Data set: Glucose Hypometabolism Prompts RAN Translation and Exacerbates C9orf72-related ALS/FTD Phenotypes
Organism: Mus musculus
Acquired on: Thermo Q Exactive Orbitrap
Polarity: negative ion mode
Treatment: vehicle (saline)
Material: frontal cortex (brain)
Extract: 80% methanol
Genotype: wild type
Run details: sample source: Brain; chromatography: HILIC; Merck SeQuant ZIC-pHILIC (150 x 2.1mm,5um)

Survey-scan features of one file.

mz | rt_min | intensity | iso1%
181.009 | 16.88 | 8.4e4 | -
171.066 | 16.91 | 5.6e4 | -
488.905 | 16.93 | 2.3e4 | -
111.028 | 16.93 | 2.3e4 | -
128.030 | 16.95 | 2.1e4 | -
209.009 | 16.97 | 2.9e5 | 11
125.044 | 16.97 | 3.1e4 | -
234.976 | 17.00 | 3.6e4 | -
236.953 | 17.00 | 3.6e4 | -
304.067 | 17.00 | 2.4e4 | -
110.025 | 17.02 | 1.8e5 | -
127.001 | 17.02 | 2.9e4 | -
237.950 | 17.02 | 2.5e4 | -
125.900 | 17.02 | 2.1e4 | -
391.021 | 17.04 | 3.1e4 | -
133.041 | 17.04 | 2.2e4 | -
223.020 | 17.07 | 1.6e5 | -
334.969 | 17.07 | 2.4e4 | -
222.028 | 17.13 | 7.5e4 | -
302.052 | 17.18 | 2.7e5 | 12
272.883 | 17.18 | 2.7e5 | -
263.035 | 17.18 | 1.3e5 | -
237.124 | 17.18 | 6.0e4 | -
273.883 | 17.18 | 6.0e4 | -
350.860 | 17.18 | 5.7e4 | -
196.903 | 17.18 | 3.8e4 | -
291.027 | 17.18 | 2.8e4 | -
178.051 | 17.18 | 2.1e4 | -
342.044 | 17.20 | 6.5e4 | -
141.021 | 17.22 | 2.8e4 | -
274.881 | 17.22 | 2.7e4 | -
162.983 | 17.22 | 2.6e4 | -
240.051 | 17.22 | 1.9e4 | -
152.046 | 17.22 | 1.9e4 | -
141.023 | 17.25 | 3.0e4 | -
178.044 | 17.27 | 1.3e5 | -
434.928 | 17.27 | 3.4e4 | -
261.017 | 17.27 | 2.3e4 | -
192.911 | 17.29 | 4.9e4 | -
250.948 | 17.29 | 4.7e4 | -
229.954 | 17.29 | 3.2e4 | -
117.929 | 17.29 | 2.7e4 | -
195.906 | 17.34 | 1.5e5 | -
137.036 | 17.34 | 8.7e4 | -
299.001 | 17.34 | 7.5e4 | -
114.936 | 17.34 | 5.8e4 | -
125.900 | 17.34 | 2.4e4 | -
142.020 | 17.36 | 1.9e5 | -
94.030 | 17.36 | 5.7e4 | -
202.943 | 17.36 | 4.3e4 | -
141.011 | 17.36 | 3.1e4 | -
143.021 | 17.38 | 3.8e4 | -
89.002 | 17.38 | 2.2e4 | -
122.025 | 17.40 | 1.9e5 | -
116.928 | 17.43 | 2.4e5 | -
292.958 | 17.43 | 6.7e4 | -
123.056 | 17.43 | 6.4e4 | -
470.895 | 17.43 | 2.6e4 | -
119.030 | 17.43 | 2.5e4 | -
204.938 | 17.43 | 1.9e4 | -
170.997 | 17.45 | 8.6e4 | -
328.984 | 17.45 | 2.7e4 | -
196.970 | 17.45 | 2.3e4 | -
128.030 | 17.45 | 2.2e4 | -
256.991 | 17.47 | 2.1e5 | -
169.098 | 17.47 | 5.0e4 | -
328.925 | 17.50 | 9.4e4 | 18
263.012 | 17.50 | 4.4e4 | -
387.026 | 17.50 | 3.9e4 | -
170.082 | 17.50 | 2.0e4 | -
214.981 | 17.52 | 1.2e5 | -
100.985 | 17.52 | 5.0e4 | -
391.908 | 17.52 | 2.3e4 | -
534.887 | 17.52 | 2.3e4 | -
142.996 | 17.54 | 6.3e4 | -
125.900 | 17.54 | 2.4e4 | -
141.012 | 17.54 | 2.2e4 | -
